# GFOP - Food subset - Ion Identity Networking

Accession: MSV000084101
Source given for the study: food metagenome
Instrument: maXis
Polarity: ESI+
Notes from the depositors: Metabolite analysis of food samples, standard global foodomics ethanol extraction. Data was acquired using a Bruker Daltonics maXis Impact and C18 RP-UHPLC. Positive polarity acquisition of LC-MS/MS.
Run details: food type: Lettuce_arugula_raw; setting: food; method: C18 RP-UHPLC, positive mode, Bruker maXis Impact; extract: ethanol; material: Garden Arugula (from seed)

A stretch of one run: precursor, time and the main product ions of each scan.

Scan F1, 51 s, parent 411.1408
145.0753|1.00;
367.1504|0.37;
146.0780|0.15;
411.1400|0.11;
163.0840|0.10;
325.1228|0.06;
368.1547|0.06;
127.0397|0.05

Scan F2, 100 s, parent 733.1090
164.0193|1.00;
166.0355|0.23;
328.0915|0.10;
166.0169|0.08;
329.0478|0.07;
165.0229|0.05;
145.0502|0.04;
148.0226|0.04;
127.0460|0.03;
168.0308|0.03;
133.0114|0.03;
491.1034|0.03;
328.0600|0.03;
331.0459|0.03

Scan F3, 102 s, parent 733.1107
164.0196|1.00;
166.0346|0.24;
329.0495|0.12;
328.0933|0.11;
165.0224|0.06;
167.0378|0.05;
168.0336|0.04;
127.0397|0.03;
146.0081|0.03;
132.0503|0.03

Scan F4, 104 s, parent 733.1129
164.0201|1.00;
166.0335|0.19;
328.0888|0.11;
165.0212|0.11;
329.0458|0.07;
145.0471|0.03;
148.0257|0.03;
329.0882|0.03;
491.0954|0.02;
146.0072|0.02;
127.0398|0.02

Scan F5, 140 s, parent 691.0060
382.9903|1.00;
401.0013|0.24;
527.9920|0.19;
384.9885|0.15;
383.9909|0.13;
364.9781|0.10;
237.9874|0.08;
255.9981|0.07;
529.9908|0.06;
402.9994|0.05;
402.0008|0.03;
528.9910|0.03;
385.9872|0.03;
219.9753|0.02

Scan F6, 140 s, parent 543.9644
316.9889|1.00;
219.9561|0.55;
164.0184|0.45;
379.9435|0.31;
228.9550|0.21;
246.9698|0.21;
317.9911|0.15;
318.9846|0.14;
380.9518|0.14;
146.0077|0.13;
314.9961|0.13;
237.9626|0.12;
363.9533|0.11;
397.9522|0.10

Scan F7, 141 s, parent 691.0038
382.9901|1.00;
401.0013|0.32;
527.9922|0.22;
237.9890|0.16;
383.9926|0.16;
384.9860|0.15;
255.9995|0.09;
364.9766|0.08;
529.9918|0.07;
219.9776|0.06;
528.9937|0.05;
402.9951|0.04;
402.0038|0.03

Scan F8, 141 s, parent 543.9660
316.9891|1.00;
219.9530|0.42;
379.9418|0.35;
164.0199|0.34;
246.9646|0.20;
146.0099|0.20;
228.9541|0.13;
317.9921|0.13;
541.1526|0.11;
381.9410|0.10;
363.9505|0.10;
237.9678|0.10;
318.9866|0.09;
335.0002|0.08

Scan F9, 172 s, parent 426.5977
287.0550|1.00;
379.0323|0.47;
361.0236|0.31;
288.0613|0.18;
237.0304|0.14;
343.0112|0.14;
219.0202|0.13;
380.0346|0.11;
253.0371|0.10;
262.0435|0.09;
189.0131|0.08;
325.0587|0.08;
170.9899|0.07;
362.0243|0.06

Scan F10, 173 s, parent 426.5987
287.0542|1.00;
379.0335|0.52;
361.0216|0.35;
288.0562|0.20;
237.0302|0.18;
343.0120|0.13;
262.0410|0.12;
253.0377|0.11;
219.0200|0.09;
380.0400|0.08;
189.0080|0.07;
362.0205|0.06;
255.0372|0.05;
97.0279|0.05

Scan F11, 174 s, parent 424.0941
287.0534|1.00;
379.0339|0.66;
361.0242|0.46;
237.0282|0.19;
262.0410|0.17;
219.0160|0.14;
201.0106|0.11;
253.0349|0.09;
288.0620|0.09;
343.0069|0.08;
85.0298|0.06;
170.9962|0.05;
362.0265|0.05;
380.0328|0.05

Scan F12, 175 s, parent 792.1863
633.1430|1.00;
471.0909|0.28;
634.1478|0.23;
449.1107|0.22;
287.0540|0.22;
303.0494|0.20;
711.6593|0.12;
465.1026|0.10;
145.0509|0.10;
630.1286|0.10;
711.1590|0.10;
649.1044|0.10;
127.0372|0.09;
549.1036|0.09

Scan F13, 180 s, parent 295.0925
146.0609|1.00;
174.0542|0.31;
120.0446|0.21;
147.0631|0.07;
88.0404|0.06;
94.0657|0.06;
104.0351|0.04;
132.0443|0.03;
99.0079|0.03;
129.0987|0.03;
121.0465|0.03;
98.9757|0.03;
118.0647|0.03;
91.0527|0.03

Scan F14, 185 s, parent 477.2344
151.0390|1.00;
477.2340|0.60;
299.0929|0.20;
152.0439|0.14;
329.0998|0.12;
234.1235|0.10;
222.1163|0.08;
300.0890|0.05;
280.1502|0.04;
330.1060|0.04;
311.0967|0.04;
412.1867|0.04

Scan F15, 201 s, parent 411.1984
409.1849|1.00;
411.1976|0.47;
203.0514|0.14;
331.0919|0.09;
285.0876|0.06;
313.0842|0.05;
159.1094|0.04;
303.1002|0.04;
166.0849|0.04;
147.1198|0.04;
261.1000|0.04;
314.0819|0.04

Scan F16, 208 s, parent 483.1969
164.0704|1.00;
136.0756|0.23;
182.0804|0.16;
326.1239|0.15;
165.0715|0.14;
285.1205|0.12;
287.0590|0.07;
122.0583|0.06;
151.0777|0.05;
290.0953|0.05;
131.0492|0.05;
286.1055|0.05;
341.1379|0.05;
267.1016|0.04

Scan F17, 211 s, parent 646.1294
487.0825|1.00;
303.0491|0.36;
521.0573|0.19;
488.0871|0.17;
325.0327|0.14;
395.0256|0.14;
377.0170|0.14;
304.0529|0.09;
503.0532|0.09;
177.0534|0.06;
127.0403|0.06;
396.0302|0.06;
504.0532|0.05;
465.1033|0.05

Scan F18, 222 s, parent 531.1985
145.0762|1.00;
207.0639|0.32;
531.2010|0.18;
163.0869|0.17;
379.0359|0.12;
361.0245|0.10;
287.0561|0.09;
337.1077|0.09;
146.0766|0.08;
175.0388|0.07;
208.0701|0.05;
437.0945|0.05;
127.0392|0.05;
487.0602|0.04

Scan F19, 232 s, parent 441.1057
193.0496|1.00;
164.0201|0.38;
194.0529|0.10;
146.0096|0.06;
104.9828|0.04;
112.0212|0.03;
166.0155|0.03;
165.0218|0.03;
82.0656|0.02;
279.0661|0.02

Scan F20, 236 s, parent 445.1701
197.1168|1.00;
133.1004|0.23;
179.1059|0.22;
167.1060|0.15;
161.0972|0.14;
198.1183|0.12;
127.0374|0.10;
442.1776|0.09;
151.1109|0.08;
107.0849|0.07;
443.2307|0.07;
168.1084|0.07;
164.0185|0.07;
159.0325|0.06

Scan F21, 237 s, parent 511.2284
164.0703|1.00;
182.0820|0.19;
326.1233|0.19;
136.0742|0.15;
509.2598|0.10;
308.1134|0.10;
165.0733|0.10;
467.1890|0.09;
285.1210|0.07;
327.1262|0.05;
287.0584|0.05;
140.0671|0.04;
183.0865|0.04;
122.0591|0.04

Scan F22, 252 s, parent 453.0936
177.9811|1.00;
177.0335|0.59;
221.0243|0.26;
143.9938|0.21;
146.0100|0.15;
130.0496|0.11;
179.9774|0.11;
131.0448|0.10;
178.9834|0.10;
324.0508|0.09;
74.0061|0.07;
178.0340|0.05;
133.1002|0.05;
378.0600|0.05

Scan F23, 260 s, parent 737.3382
596.2613|1.00;
578.2483|0.67;
475.2083|0.50;
597.2651|0.47;
560.2388|0.37;
579.2512|0.26;
476.2139|0.25;
473.1921|0.20;
561.2478|0.19;
542.2264|0.16;
598.2655|0.13;
719.3228|0.12;
434.2064|0.10;
474.1931|0.09

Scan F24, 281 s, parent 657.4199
328.1850|1.00;
229.1173|0.69;
441.2717|0.39;
215.1021|0.20;
199.1797|0.16;
329.1923|0.15;
213.1600|0.15;
217.1556|0.13;
227.1748|0.13;
300.1928|0.13;
342.2006|0.12;
442.2789|0.10;
86.0974|0.10;
554.3550|0.10

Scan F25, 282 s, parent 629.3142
629.3146|1.00;
587.3375|0.45;
585.3262|0.30;
627.2941|0.28;
545.3311|0.18;
583.3124|0.15;
613.3193|0.14;
289.0520|0.14;
303.0449|0.14;
586.3287|0.12;
365.2653|0.11;
363.2483|0.10;
381.2646|0.10;
589.3558|0.10

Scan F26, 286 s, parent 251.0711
146.0089|1.00;
87.0260|0.38;
104.0525|0.32;
103.9626|0.23;
148.0034|0.11;
85.0111|0.06;
147.0141|0.05;
105.9567|0.05;
114.0360|0.05;
88.0340|0.04;
71.9903|0.04

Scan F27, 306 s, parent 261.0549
114.0370|1.00;
71.9905|0.27;
185.1106|0.07

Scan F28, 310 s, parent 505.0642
195.9913|1.00;
177.9818|0.41;
143.9931|0.22;
114.0361|0.15;
85.0289|0.08;
179.9747|0.08;
196.9930|0.08;
130.0339|0.08;
132.0489|0.07;
164.0195|0.07;
162.9720|0.06;
197.9865|0.06;
119.0009|0.05;
131.0396|0.04

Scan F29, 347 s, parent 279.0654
146.0091|1.00;
87.0266|0.19;
103.9625|0.18;
132.0480|0.11;
148.0045|0.07;
147.0120|0.06;
115.0224|0.02

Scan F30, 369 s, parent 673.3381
673.3391|1.00;
511.2873|0.11

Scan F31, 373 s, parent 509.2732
509.2726|1.00;
263.1228|0.11;
156.0359|0.08;
506.7670|0.02;
307.1610|0.02;
293.0558|0.02;
506.2632|0.02;
264.1259|0.01;
311.0636|0.01;
147.0303|0.01;
307.2283|0.01;
203.0540|0.01;
507.2704|0.01;
177.0079|0.01

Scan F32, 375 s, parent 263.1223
149.0118|1.00;
131.0018|0.82;
167.0217|0.51;
156.0360|0.49;
98.9764|0.13;
203.0232|0.11;
147.0323|0.10;
195.0206|0.10;
191.0233|0.09;
177.0077|0.09;
109.0262|0.08;
112.9914|0.08;
227.0231|0.08;
128.0222|0.07

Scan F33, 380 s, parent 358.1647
156.0365|1.00;
149.0119|0.45;
131.0021|0.32;
167.0219|0.28;
335.1919|0.26;
311.0645|0.26;
277.1367|0.23;
228.0573|0.22;
147.0320|0.20;
293.0565|0.18;
358.1654|0.17;
317.1783|0.17;
158.9961|0.14;
177.0071|0.14

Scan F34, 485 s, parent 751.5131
751.5180|1.00;
750.4975|0.05

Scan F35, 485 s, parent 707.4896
707.4908|1.00

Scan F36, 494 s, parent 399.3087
399.3084|1.00;
231.0792|0.19;
175.0164|0.18

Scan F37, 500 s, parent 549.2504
549.2498|1.00;
521.2556|0.24;
522.2593|0.11;
493.2620|0.06;
461.1965|0.03;
447.2133|0.02;
421.2194|0.02;
494.2622|0.02;
523.2678|0.02;
475.2138|0.02;
492.2127|0.02;
406.2105|0.02;
420.2386|0.02

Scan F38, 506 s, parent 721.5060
721.5062|1.00

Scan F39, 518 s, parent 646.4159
519.4033|1.00;
520.4108|0.31;
183.0411|0.14;
149.1296|0.13;
241.1771|0.13;
335.2602|0.08;
111.0823|0.07;
337.1039|0.07;
167.1445|0.07;
521.3994|0.05;
261.2173|0.04

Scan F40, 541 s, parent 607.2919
607.2917|1.00;
533.2565|0.12;
535.2715|0.09;
534.2565|0.05;
536.2684|0.04;
461.2309|0.01;
519.2385|0.01;
460.2306|0.01;
447.2145|0.01;
563.2953|0.01;
579.2698|0.01;
578.2445|0.01;
589.2972|0.01

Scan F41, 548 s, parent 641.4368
641.4387|1.00;
638.2973|0.24;
517.3909|0.13;
578.2867|0.06;
576.2667|0.05

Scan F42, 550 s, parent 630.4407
575.2642|1.00;
607.2911|0.34;
547.2686|0.18;
603.2636|0.11;
473.2051|0.10;
576.2672|0.09;
575.2067|0.07;
117.0891|0.07;
487.2098|0.06;
389.2490|0.06;
505.3299|0.06;
589.2583|0.05;
447.2916|0.05

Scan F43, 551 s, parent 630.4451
575.2658|1.00;
547.2742|0.40;
607.3000|0.12;
447.2968|0.12;
563.3721|0.09;
529.2282|0.09;
603.2551|0.09;
475.1989|0.08;
487.2153|0.08

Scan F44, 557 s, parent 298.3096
298.3114|1.00;
256.2652|0.17

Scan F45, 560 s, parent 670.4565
670.4564|1.00;
667.4186|0.09;
575.5077|0.06;
622.0338|0.05;
573.4698|0.05

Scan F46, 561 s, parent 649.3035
649.3027|1.00;
575.2652|0.43;
576.2700|0.14;
337.1045|0.11;
577.2791|0.08;
621.3113|0.05;
547.2571|0.05;
622.3069|0.04;
549.3038|0.03;
117.0896|0.03;
487.2126|0.03;
603.2698|0.03;
578.2718|0.03;
548.2802|0.03

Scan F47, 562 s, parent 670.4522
670.4557|1.00;
667.4012|0.11;
575.5027|0.06;
622.0269|0.05;
668.3964|0.05

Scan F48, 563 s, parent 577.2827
577.2819|1.00;
549.2853|0.18;
550.2882|0.08;
521.2611|0.06;
475.2118|0.04;
531.2397|0.03;
476.2174|0.02;
575.5013|0.02;
433.2028|0.02;
449.2275|0.02;
421.2424|0.02

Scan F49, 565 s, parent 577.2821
577.2809|1.00;
549.2844|0.21;
550.2889|0.10;
475.2104|0.06;
521.2927|0.04;
461.1995|0.03;
521.2515|0.03;
531.2296|0.03;
433.2007|0.03;
421.2393|0.02;
447.2200|0.02;
476.2180|0.02;
551.2913|0.02;
532.2444|0.02

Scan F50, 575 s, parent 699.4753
699.4777|1.00;
651.2800|0.18;
697.3263|0.13;
652.2878|0.08;
575.5035|0.07;
337.0889|0.04;
267.1497|0.04

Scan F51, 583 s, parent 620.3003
561.2863|1.00;
540.0061|0.55;
562.2896|0.34;
477.9885|0.20;
558.0170|0.18;
593.2761|0.14;
475.9947|0.12;
393.9691|0.10;
455.9876|0.10;
461.2328|0.08;
413.9753|0.07;
533.2554|0.06;
460.2254|0.06;
541.0097|0.06

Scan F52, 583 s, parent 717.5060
595.4717|1.00;
575.5046|0.35;
596.4766|0.29;
261.2224|0.19;
335.2589|0.18;
576.5080|0.12;
135.1175|0.11;
121.1026|0.09;
317.2460|0.08;
93.0704|0.07;
119.0871|0.06;
183.0407|0.05;
109.1028|0.05;
149.1317|0.05

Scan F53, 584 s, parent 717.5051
595.4724|1.00;
575.5044|0.35;
596.4748|0.24;
261.2219|0.15;
335.2556|0.15;
576.5079|0.15;
135.1159|0.08;
505.3380|0.08;
121.1025|0.06;
447.2924|0.06;
117.0917|0.06;
175.1472|0.06;
119.0845|0.06;
155.0077|0.05

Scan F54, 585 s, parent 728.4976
728.4966|1.00;
389.2583|0.04;
603.5281|0.04

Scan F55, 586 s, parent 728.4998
728.4957|1.00;
337.1049|0.17;
601.5240|0.05;
603.5295|0.04

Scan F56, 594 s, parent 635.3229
635.3238|1.00;
561.2878|0.22;
562.2858|0.13;
563.2999|0.08;
607.2893|0.03;
564.3019|0.03;
460.2305|0.02;
533.2553|0.02;
606.2944|0.02;
632.9274|0.02;
459.2259|0.01;
461.2459|0.01

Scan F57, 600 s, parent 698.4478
698.4492|1.00;
597.4891|0.11;
575.5064|0.10;
296.2975|0.08;
675.4467|0.07;
599.5176|0.07;
384.3177|0.06;
675.9662|0.06;
678.6313|0.05;
314.3076|0.05;
695.4464|0.04

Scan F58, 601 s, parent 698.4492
698.4497|1.00;
597.4804|0.08;
599.5112|0.08;
296.2967|0.08;
575.4899|0.07;
263.2372|0.06;
675.4507|0.06;
365.1089|0.05;
601.5187|0.05;
675.9577|0.05;
695.4578|0.04

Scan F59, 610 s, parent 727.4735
727.4710|1.00;
589.5235|0.09;
599.5035|0.08;
598.4788|0.05;
627.4559|0.05;
704.9630|0.04;
725.4427|0.04;
148.9973|0.03;
183.0468|0.03;
600.5071|0.03;
601.5102|0.03;
707.4637|0.03

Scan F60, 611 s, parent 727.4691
727.4738|1.00;
599.5085|0.08;
704.4672|0.08;
148.9991|0.08;
600.5189|0.06;
589.5266|0.06;
598.4976|0.05;
705.4799|0.04;
337.2783|0.04;
183.0444|0.04;
601.5253|0.04;
97.0991|0.04;
704.9731|0.04
